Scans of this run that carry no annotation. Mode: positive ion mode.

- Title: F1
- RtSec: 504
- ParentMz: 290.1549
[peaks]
85.1037 2583
188.9225 4866
195.9461 2402
213.9541 6274
215.9570 2402
226.9407 4805
267.2737 2522
267.9742 2822
269.9834 10000
271.9817 4143
$$$$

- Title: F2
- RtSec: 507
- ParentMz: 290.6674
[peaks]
110.1070 3181
158.0385 3364
180.9566 4092
184.0697 6729
210.9690 4819
213.9552 10000
214.9333 4636
219.9545 4272
256.0052 3635
270.1405 3181
$$$$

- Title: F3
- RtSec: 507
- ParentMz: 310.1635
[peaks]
184.0705 3696
196.9269 2971
214.9398 3928
240.0990 5479
256.0040 10000
257.0015 2178
270.9662 2046
290.1517 2905
291.1704 2971
299.6726 1980
$$$$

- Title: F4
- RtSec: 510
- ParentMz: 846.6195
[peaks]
104.1069 771
146.9815 197
341.3062 440
487.2795 2649
488.2836 626
546.3532 10000
547.3570 2629
548.2950 443
548.3606 447
549.2988 243
$$$$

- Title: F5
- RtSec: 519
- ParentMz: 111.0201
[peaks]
82.9967 1295
87.0034 10000
88.0049 7407
96.0084 3240
97.0100 6436
98.0018 2590
99.0122 2064
106.0134 1335
108.0200 2510
109.0161 2754
$$$$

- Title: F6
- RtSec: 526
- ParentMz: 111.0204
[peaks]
79.0023 1277
83.9987 1091
87.0050 10000
88.0055 3591
96.0101 4495
97.0103 1622
99.0134 1489
100.0132 1250
106.0154 1410
111.0214 1622
$$$$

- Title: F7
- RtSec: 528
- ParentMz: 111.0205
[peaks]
78.0033 2284
79.0000 3425
87.0046 10000
88.0048 8467
96.0095 3701
97.0101 5591
99.0145 4172
100.0090 1693
106.0113 2637
107.0012 1299
$$$$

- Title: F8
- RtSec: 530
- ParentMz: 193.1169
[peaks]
83.0847 1278
135.0436 3760
149.0102 940
164.9820 1578
166.9831 940
167.0195 2030
174.9926 1015
176.0829 902
177.0905 940
193.1173 10000
$$$$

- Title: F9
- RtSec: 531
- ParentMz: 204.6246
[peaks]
95.0840 764
121.0971 555
131.0011 1134
135.1169 671
136.0775 440
149.0122 1111
167.0273 1065
172.1009 498
193.1160 10000
202.1210 1620
$$$$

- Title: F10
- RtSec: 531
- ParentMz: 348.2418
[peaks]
135.1185 2378
197.1386 1329
219.2059 1714
237.2219 3733
255.2291 1355
311.1896 2072
311.2532 1458
329.2637 2302
333.2944 1279
348.2404 10000
$$$$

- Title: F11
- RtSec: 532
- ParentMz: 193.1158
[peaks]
130.9925 2974
133.0663 2793
135.0422 4595
148.9931 2072
149.0107 4956
151.0795 4595
160.9906 4324
167.0224 2072
172.9821 4414
193.1161 10000
$$$$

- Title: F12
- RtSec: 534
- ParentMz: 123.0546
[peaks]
79.0186 1981
88.0211 598
89.0267 561
96.0460 523
97.0338 785
99.9464 374
100.0341 1458
111.0378 767
113.9676 1047
123.0534 10000
$$$$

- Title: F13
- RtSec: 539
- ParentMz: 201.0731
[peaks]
105.0696 686
109.0630 708
120.0528 995
154.1167 775
160.0855 885
160.8842 620
176.1253 775
177.9552 1151
177.9851 663
201.0722 10000
$$$$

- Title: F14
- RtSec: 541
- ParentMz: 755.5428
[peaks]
377.2666 2712
378.2699 627
386.2557 101
398.2586 177
400.2518 100
401.2656 10000
402.2689 2449
403.2728 398
575.8970 137
$$$$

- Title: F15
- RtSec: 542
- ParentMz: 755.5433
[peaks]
377.2631 2424
378.2688 626
386.2561 317
398.2563 252
398.7594 195
401.2651 10000
402.2659 2217
403.2674 253
575.3961 196
575.8972 163
$$$$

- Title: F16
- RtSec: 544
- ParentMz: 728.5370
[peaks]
243.1426 235
337.2046 344
374.2576 2108
374.7590 1016
375.2624 279
377.2653 10000
378.2688 1521
551.3989 1013
551.8986 574
552.3994 178
$$$$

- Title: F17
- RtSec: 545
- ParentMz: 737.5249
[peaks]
263.2354 2852
335.1653 4648
378.2686 2720
379.2715 3213
382.2458 7031
382.7471 3545
383.2445 10000
383.7458 3406
384.2447 2458
409.2015 2343
$$$$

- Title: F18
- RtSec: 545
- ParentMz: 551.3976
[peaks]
131.0020 976
149.0123 716
197.1202 891
206.1233 762
243.1412 1279
337.2024 2041
374.2592 10000
374.7599 3721
375.2603 1604
551.3963 698
$$$$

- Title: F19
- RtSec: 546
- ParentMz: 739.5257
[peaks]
131.0005 888
335.1636 1131
382.2504 2103
383.2430 4597
383.7489 1754
384.2363 1089
386.2542 1628
563.4014 1226
563.8984 1797
739.5253 10000
$$$$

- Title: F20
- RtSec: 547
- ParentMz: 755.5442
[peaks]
377.2646 1581
378.2075 153
378.2675 196
379.2827 180
386.2679 142
386.7556 182
401.2661 10000
402.2085 185
402.2705 2188
403.2741 320
$$$$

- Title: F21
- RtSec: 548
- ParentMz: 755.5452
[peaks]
377.2662 2996
378.2697 735
386.2546 265
398.2595 164
398.7565 124
401.2660 10000
402.2693 2949
403.2715 435
575.3992 168
575.9081 179
$$$$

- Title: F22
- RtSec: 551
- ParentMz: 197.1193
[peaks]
81.0691 1805
95.0838 1505
131.0023 10000
133.0993 1572
137.1288 1237
149.0109 7827
149.1291 1973
167.0234 1572
179.0872 2542
197.1181 8696
$$$$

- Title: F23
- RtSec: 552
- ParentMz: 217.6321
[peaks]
81.0726 2135
131.0015 10000
147.1146 1039
149.0109 4690
149.1303 1236
167.0222 3062
181.1174 1124
197.1175 9131
203.0542 871
206.1250 8931
$$$$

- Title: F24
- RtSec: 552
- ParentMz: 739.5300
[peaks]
263.2367 1049
335.1679 875
337.2667 690
382.2434 1483
383.2450 1989
383.7460 788
384.2462 777
409.1982 717
411.2063 978
739.5319 10000
$$$$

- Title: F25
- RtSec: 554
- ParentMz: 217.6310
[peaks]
118.9635 2609
124.0817 1812
131.0008 5218
149.0107 3551
156.0653 2174
161.0149 2320
197.1237 6886
199.1018 2101
206.1257 10000
216.1255 2899
$$$$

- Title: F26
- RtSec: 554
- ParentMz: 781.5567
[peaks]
376.6844 166
377.2649 3645
378.2702 812
427.2813 10000
428.2831 2180
429.2847 649
442.3020 150
693.9957 234
778.5477 231
779.5452 181
$$$$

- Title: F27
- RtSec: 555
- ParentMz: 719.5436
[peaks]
184.0749 252
363.2474 378
365.2635 1686
366.2688 299
367.2685 315
368.2646 247
369.2047 446
377.2662 10000
378.2676 2458
623.4819 320
$$$$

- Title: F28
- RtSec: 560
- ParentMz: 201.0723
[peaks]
80.9490 694
118.9422 694
124.1035 1041
128.9627 568
160.9666 1104
167.1016 662
177.9842 631
182.9557 599
184.0974 915
201.0729 10000
$$$$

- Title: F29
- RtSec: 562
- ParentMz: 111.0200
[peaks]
75.0107 668
78.0017 746
87.0039 10000
88.0046 727
89.0058 1473
96.0087 1709
97.0113 1532
99.0150 1847
106.0132 1179
109.0206 884
$$$$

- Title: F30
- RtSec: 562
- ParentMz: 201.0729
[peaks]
98.0696 716
120.0584 586
127.0136 803
139.1016 781
156.1781 1041
159.9449 673
167.1058 716
177.1064 955
195.9551 586
201.0716 10000
$$$$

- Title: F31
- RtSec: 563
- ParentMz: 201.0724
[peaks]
159.9393 814
165.0921 779
167.1048 916
168.1012 1017
177.0806 1017
178.9704 712
182.9527 1051
189.1330 847
189.9613 847
201.0723 10000
$$$$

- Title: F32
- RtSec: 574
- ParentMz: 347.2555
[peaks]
86.0980 356
123.0735 427
207.1353 399
219.1278 570
252.9405 413
313.1712 385
319.2104 641
327.1602 484
331.1647 484
347.2527 10000
$$$$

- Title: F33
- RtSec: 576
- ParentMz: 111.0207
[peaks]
79.0063 2405
87.0046 10000
90.0071 1257
96.0088 1968
97.0097 5903
99.0111 3442
100.0151 2350
106.0158 1748
108.0236 2021
109.0127 1311
$$$$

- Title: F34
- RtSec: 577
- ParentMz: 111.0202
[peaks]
77.9966 1709
87.0047 10000
88.0038 2649
94.0022 1752
97.0085 2563
98.0055 1324
99.0141 2522
99.9483 1367
100.0117 1880
105.0149 1538
$$$$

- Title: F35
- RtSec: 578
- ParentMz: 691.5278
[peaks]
239.2480 366
313.2740 815
359.2452 423
363.2840 497
367.1974 497
385.2039 403
523.3848 408
689.4004 403
689.4838 873
691.5308 10000
$$$$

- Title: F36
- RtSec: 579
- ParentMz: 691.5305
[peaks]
303.2304 435
359.2440 592
361.2670 429
363.2770 482
364.2837 464
367.1924 5088
385.2043 394
689.4523 511
689.5086 702
691.5290 10000
$$$$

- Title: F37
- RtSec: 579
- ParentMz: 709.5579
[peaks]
351.2225 446
353.2646 10000
354.2688 1622
377.2649 702
379.2312 383
379.2801 8901
380.2876 2462
381.2847 470
383.1641 1096
707.5034 289
$$$$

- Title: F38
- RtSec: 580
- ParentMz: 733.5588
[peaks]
353.2677 1742
377.2688 516
379.2805 10000
380.2842 1918
401.2659 300
403.2797 9131
404.2831 2333
405.2899 239
731.5102 313
731.5524 438
$$$$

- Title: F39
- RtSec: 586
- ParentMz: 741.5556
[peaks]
265.2523 1609
339.2858 1267
379.2827 7451
380.2852 10000
381.2868 7012
382.2916 2830
384.2601 2236
385.2605 4861
385.7601 2416
386.2598 1622
$$$$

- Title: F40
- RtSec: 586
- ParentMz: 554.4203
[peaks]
223.0503 768
244.1531 1985
339.2200 917
369.3385 2000
370.3458 933
376.2722 10000
376.7772 3867
378.2748 815
499.3821 823
554.4230 2063
$$$$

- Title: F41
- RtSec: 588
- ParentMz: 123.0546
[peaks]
78.0325 622
79.0196 687
112.9649 408
113.9647 1266
123.0556 10000
$$$$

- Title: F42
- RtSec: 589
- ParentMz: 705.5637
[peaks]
347.2545 117
349.2699 10000
350.2739 1956
351.2748 182
353.2690 112
379.2798 1628
380.2844 304
703.4797 112
$$$$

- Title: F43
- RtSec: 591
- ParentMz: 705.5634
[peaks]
345.2390 748
346.2426 602
347.2522 113
349.2699 10000
350.2710 2277
351.2769 320
379.2809 1718
380.2823 251
$$$$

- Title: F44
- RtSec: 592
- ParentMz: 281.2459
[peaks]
83.0856 6064
109.1002 2964
111.1170 3286
133.0991 2825
139.1448 2732
153.1259 2407
161.1318 2639
211.1694 3750
245.2270 4307
263.2368 10000
$$$$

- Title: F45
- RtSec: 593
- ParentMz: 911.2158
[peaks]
244.1501 854
321.2071 811
339.2207 1536
376.2735 10000
376.7744 4370
377.2776 1487
554.4187 6016
554.9208 4519
555.4225 1674
555.9191 425
$$$$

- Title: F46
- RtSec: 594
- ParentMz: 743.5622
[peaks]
265.2550 650
379.2794 1306
380.2837 666
385.2623 718
411.2164 561
413.2187 607
563.4056 1183
563.9152 884
564.4113 1220
743.5607 10000
$$$$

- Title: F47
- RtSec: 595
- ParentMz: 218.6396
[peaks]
95.0850 1154
131.0032 1357
135.1162 746
149.0102 2444
160.0837 724
167.0161 1561
207.1333 4390
209.1342 792
216.1375 1471
217.1046 10000
$$$$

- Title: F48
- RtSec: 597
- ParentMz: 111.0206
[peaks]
77.9995 4570
79.0007 5000
87.0039 9141
88.0028 7287
88.0242 4570
96.0080 5000
99.0127 10000
100.0147 4712
100.9505 3999
107.0162 9141
$$$$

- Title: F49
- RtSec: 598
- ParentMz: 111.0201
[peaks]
77.9994 3691
82.9963 5596
87.0044 4644
88.0067 10000
95.9944 3452
96.0107 6665
97.0095 6665
99.0114 3096
100.0114 6904
109.0214 6665
$$$$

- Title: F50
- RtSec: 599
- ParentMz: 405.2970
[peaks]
127.0369 273
133.0960 225
137.1373 225
139.0759 361
171.1368 3040
172.1390 874
173.1443 281
337.2067 497
403.2912 417
405.2976 10000
$$$$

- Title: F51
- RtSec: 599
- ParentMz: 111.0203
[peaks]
79.0021 6206
81.8686 2686
87.0057 8979
89.0036 3611
96.0094 7964
97.0095 6294
100.0159 5835
109.0185 10000
111.0211 3057
$$$$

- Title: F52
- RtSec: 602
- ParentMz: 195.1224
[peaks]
81.0699 1686
94.0005 1626
107.0502 1686
117.0934 1446
127.1445 1686
135.0421 4701
135.9652 1385
179.0883 4457
179.1232 2652
195.1206 10000
$$$$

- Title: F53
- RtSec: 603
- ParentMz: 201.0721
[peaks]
142.1345 741
147.0862 624
149.0136 507
158.9627 1326
173.0640 702
174.1120 643
177.9811 507
183.1392 760
195.0213 526
201.0712 10000
$$$$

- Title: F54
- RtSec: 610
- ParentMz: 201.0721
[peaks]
127.1142 668
140.0003 668
168.0648 727
177.9500 349
177.9775 320
181.0950 756
195.9872 785
201.0724 10000
$$$$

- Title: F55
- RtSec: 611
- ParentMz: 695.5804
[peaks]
339.2871 10000
340.2920 2935
376.3120 1199
379.2188 794
379.2796 8232
380.2792 2009
383.2562 1345
692.4776 794
692.5208 1604
693.5184 940
$$$$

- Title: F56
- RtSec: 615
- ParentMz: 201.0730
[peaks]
99.0812 660
108.0462 818
131.9978 1003
132.9884 1372
143.0727 792
158.9694 792
159.9700 844
189.9991 739
195.9523 739
201.0736 10000
$$$$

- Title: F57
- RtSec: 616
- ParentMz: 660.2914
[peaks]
133.0827 814
235.1308 913
243.1530 1131
337.2675 1806
519.2755 1151
582.1144 1032
585.4902 853
657.4744 4643
658.4678 1330
660.2908 10000
$$$$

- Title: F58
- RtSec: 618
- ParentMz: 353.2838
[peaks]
119.0829 102
131.0811 102
149.1296 102
173.0122 121
238.8821 114
270.0156 117
351.2866 10000
353.2838 9482
$$$$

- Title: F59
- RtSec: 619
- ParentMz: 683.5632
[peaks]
215.1373 119
279.2277 226
353.2838 2115
354.2841 569
355.2837 116
427.3174 10000
428.3211 1947
429.3293 116
680.4935 129
681.4648 128
$$$$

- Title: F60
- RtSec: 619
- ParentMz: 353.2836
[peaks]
95.0852 93
121.0528 119
296.1038 142
331.1823 160
331.2942 116
335.2880 139
337.2878 99
351.2256 404
351.2866 6274
353.2834 10000
$$$$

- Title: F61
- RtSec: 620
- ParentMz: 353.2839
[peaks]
351.1795 205
351.2001 219
351.2865 10000
353.2840 7227
$$$$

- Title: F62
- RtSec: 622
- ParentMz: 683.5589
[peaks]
351.2856 9604
352.2896 10000
353.2876 1831
354.3026 393
427.3165 3645
428.3200 897
680.4807 326
681.3683 369
681.4654 731
681.5414 436
$$$$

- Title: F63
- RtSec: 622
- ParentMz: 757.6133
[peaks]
184.0721 326
351.2862 10000
352.2874 2290
353.2847 629
420.1576 349
427.3164 1653
429.3016 402
754.5291 478
755.4105 387
755.5073 766
$$$$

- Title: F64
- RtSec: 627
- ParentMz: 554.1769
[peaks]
223.0628 5942
225.0432 6631
285.0126 2693
297.0813 1938
299.0624 3850
355.0677 4553
356.0683 2581
371.1026 10000
372.1005 3105
373.0967 2333
$$$$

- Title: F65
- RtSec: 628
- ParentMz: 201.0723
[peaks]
121.0601 384
125.0425 323
156.0809 424
158.9701 869
160.9759 808
167.0972 646
174.0508 566
176.9909 384
185.1097 384
201.0729 10000
$$$$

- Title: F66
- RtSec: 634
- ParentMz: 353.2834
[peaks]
109.1056 943
133.1091 571
139.1121 819
167.0667 968
196.1558 521
240.1394 645
313.2866 943
331.3047 1067
337.2424 620
351.2833 10000
$$$$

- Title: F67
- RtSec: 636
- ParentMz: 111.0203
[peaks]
87.0045 5095
88.0089 6416
96.0094 5284
97.0085 10000
99.0191 8300
100.0121 6795
107.0163 5471
$$$$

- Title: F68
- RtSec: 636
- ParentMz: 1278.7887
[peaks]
168.0644 307
186.0748 2449
204.0860 3594
366.1390 10000
367.1455 980
554.5192 351
572.5269 659
918.6013 356
1261.7644 963
1262.7623 664
$$$$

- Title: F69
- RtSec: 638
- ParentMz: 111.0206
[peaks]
77.9999 2014
82.9954 1805
84.9470 1736
87.0036 9097
88.0058 3472
96.0038 5068
97.0103 10000
97.9977 1945
99.0158 1736
107.0127 1389
$$$$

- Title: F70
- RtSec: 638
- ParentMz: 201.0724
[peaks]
87.0299 759
116.9725 703
118.9670 787
120.0346 1293
120.0547 731
143.0692 618
144.9889 703
156.9700 590
177.9710 478
201.0708 10000
$$$$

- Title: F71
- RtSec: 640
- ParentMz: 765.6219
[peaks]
140.0641 441
263.2037 413
379.2799 554
381.2971 10000
382.3030 2263
407.2434 563
407.3141 6948
408.3168 2169
409.3185 723
763.5024 526
$$$$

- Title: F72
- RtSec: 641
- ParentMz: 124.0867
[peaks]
80.0530 609
124.0867 10000
$$$$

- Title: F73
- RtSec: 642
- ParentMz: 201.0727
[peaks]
87.0331 781
114.9624 875
115.9838 656
156.9845 625
177.9833 781
178.9768 687
183.0721 1000
185.1117 781
196.9906 1031
201.0734 10000
$$$$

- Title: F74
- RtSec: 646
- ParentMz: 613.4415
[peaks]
295.2164 615
335.1649 660
411.8560 630
571.4163 630
575.4593 884
610.3442 1454
611.2891 704
611.3773 1064
611.4188 2444
613.4437 10000
$$$$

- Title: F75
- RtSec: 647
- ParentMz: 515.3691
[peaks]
131.0855 712
179.1052 528
206.1039 515
219.1051 515
233.1106 765
405.3403 501
492.3666 488
497.3615 620
513.3568 10000
515.3751 7915
$$$$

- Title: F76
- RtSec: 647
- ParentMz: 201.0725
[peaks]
89.9399 365
114.0881 286
114.9809 300
120.0527 300
125.0993 273
129.1233 703
159.9660 352
177.9854 365
185.1157 378
201.0726 10000
$$$$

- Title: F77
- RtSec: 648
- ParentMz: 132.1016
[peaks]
78.9998 3352
86.0976 3823
88.0052 7354
97.0102 10000
111.0204 3999
112.0184 3765
118.0218 2235
120.0293 4412
126.9680 3059
132.1055 5410
$$$$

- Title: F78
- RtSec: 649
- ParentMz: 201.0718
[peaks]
115.0727 411
132.9854 515
133.9803 473
153.0063 494
156.9829 659
158.9629 453
173.1078 638
175.9872 453
183.1007 515
201.0742 10000
$$$$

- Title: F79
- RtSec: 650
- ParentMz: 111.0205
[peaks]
79.0017 6562
82.9410 2605
87.0065 7188
88.0233 6353
90.9864 2605
96.0105 3333
97.0086 10000
98.0065 3125
101.0151 5000
101.1380 3020
$$$$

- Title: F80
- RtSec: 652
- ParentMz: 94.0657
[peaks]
77.0400 525
91.5426 2273
94.0650 10000
$$$$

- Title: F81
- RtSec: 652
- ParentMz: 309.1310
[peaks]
101.0589 1359
107.0901 874
151.0945 874
207.1689 971
266.1354 971
270.2860 971
274.0890 842
307.1537 842
307.2664 1198
309.1309 10000
$$$$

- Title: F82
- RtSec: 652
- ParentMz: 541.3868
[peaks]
149.1016 743
162.0070 725
223.1608 743
223.2404 725
290.1844 855
318.2130 781
503.4102 2230
539.2584 855
539.3787 3811
541.3856 10000
$$$$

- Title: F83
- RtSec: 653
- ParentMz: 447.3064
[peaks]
145.0831 734
155.0078 2000
168.0394 734
183.0410 3848
369.0859 759
372.7252 759
389.3221 836
391.1872 759
445.3118 988
447.3097 10000
$$$$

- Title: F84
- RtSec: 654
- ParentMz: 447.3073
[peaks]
129.0555 792
155.0050 1477
183.0215 950
183.0394 739
237.1436 739
327.2347 923
445.1884 739
445.3312 2006
445.3664 3325
447.3032 10000
$$$$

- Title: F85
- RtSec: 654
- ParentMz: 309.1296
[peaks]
147.0033 1489
206.0896 993
223.1213 886
277.1467 780
291.2487 993
294.1956 851
307.0964 922
307.2239 780
307.2466 1099
309.1295 10000
$$$$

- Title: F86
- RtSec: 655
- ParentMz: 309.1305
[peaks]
140.9049 1765
151.0768 941
171.1289 1451
195.1790 1294
216.0864 1059
254.0506 1020
268.9132 1098
276.9428 1137
293.1824 1177
309.1262 10000
$$$$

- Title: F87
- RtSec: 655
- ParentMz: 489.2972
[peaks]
148.9936 826
281.1614 580
341.3043 1740
381.2867 773
453.4034 615
483.2870 615
486.3753 1177
487.2697 826
487.3416 1511
489.2911 10000
$$$$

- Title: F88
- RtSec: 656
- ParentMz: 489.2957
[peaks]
149.0014 1411
207.1318 779
279.2287 1074
315.2679 779
341.3075 863
342.3058 863
381.2986 779
455.3565 842
487.3010 1011
489.2964 10000
$$$$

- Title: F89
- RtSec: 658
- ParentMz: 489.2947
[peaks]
97.0672 671
147.1181 551
148.9957 1256
286.2794 568
297.2555 533
354.1707 516
381.2908 947
445.2580 516
487.3753 1807
489.2941 10000
$$$$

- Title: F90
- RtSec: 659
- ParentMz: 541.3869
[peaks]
151.0697 633
175.1107 723
219.1374 1157
253.1993 832
262.1512 2007
504.4065 796
520.4186 705
539.2856 723
539.3707 3562
541.3833 10000
$$$$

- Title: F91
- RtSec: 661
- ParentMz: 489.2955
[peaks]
133.0844 605
148.9952 977
301.2122 645
342.3006 645
401.2715 664
457.3350 625
473.3063 723
487.3290 684
487.3764 1484
489.2970 10000
$$$$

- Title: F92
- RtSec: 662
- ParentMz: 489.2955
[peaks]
148.9964 991
243.1409 766
341.3172 721
381.2950 1149
473.3690 743
475.2908 766
486.3610 1239
487.2827 1194
487.3573 1216
489.2941 10000
$$$$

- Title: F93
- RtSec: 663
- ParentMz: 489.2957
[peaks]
89.0620 1309
121.0020 1241
148.9967 3223
191.1444 1309
215.9218 1241
250.2308 1241
341.2988 1309
487.3368 1410
487.3750 2686
489.2937 10000
$$$$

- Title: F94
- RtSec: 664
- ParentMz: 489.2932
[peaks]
95.0817 821
133.0980 995
208.0924 771
267.2650 821
324.7458 870
341.3014 1517
445.8332 771
487.3381 1318
487.3695 1567
489.2943 10000
$$$$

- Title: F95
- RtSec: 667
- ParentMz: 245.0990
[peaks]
124.0831 2196
158.0141 1250
161.9925 980
162.9050 1858
180.9569 878
189.1081 878
215.8815 1014
227.1209 1115
228.1931 980
245.1001 10000
$$$$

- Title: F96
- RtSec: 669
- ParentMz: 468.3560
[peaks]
183.0411 6821
187.0340 729
305.2296 648
305.2801 1458
341.2996 3542
430.3769 1194
449.2995 1721
450.3696 789
451.3210 992
468.3575 10000
$$$$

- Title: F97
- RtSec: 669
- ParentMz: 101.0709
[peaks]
98.0073 1118
101.0704 10000
$$$$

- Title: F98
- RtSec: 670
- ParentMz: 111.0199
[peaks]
87.0036 8750
88.0042 8623
88.9993 3000
96.0093 3750
97.0093 9502
99.0119 4624
100.0174 4126
106.0163 10000
$$$$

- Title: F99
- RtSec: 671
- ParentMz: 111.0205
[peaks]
77.9996 1383
87.0059 2820
88.0065 3137
95.9960 1437
97.0111 10000
98.0057 2021
100.0137 5107
104.0464 1543
106.0153 4734
109.0192 5000
$$$$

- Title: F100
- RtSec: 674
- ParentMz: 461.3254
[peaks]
85.0990 792
167.0545 923
205.0223 765
217.1956 871
337.2825 950
405.2785 950
447.3728 765
458.2031 844
459.3433 2428
461.3263 10000
$$$$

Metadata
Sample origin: Mus musculus
Mass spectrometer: maXis
Run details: method: reverse phase C18, ESI positive, maXis Impact HD; strain: C57Bl/6; antibiotics: none; material: feces; time: 6 months; extract: ethanol-water (9:1); treatment: high-fat diet; genotype: wild type; health: NASH, obesity
Data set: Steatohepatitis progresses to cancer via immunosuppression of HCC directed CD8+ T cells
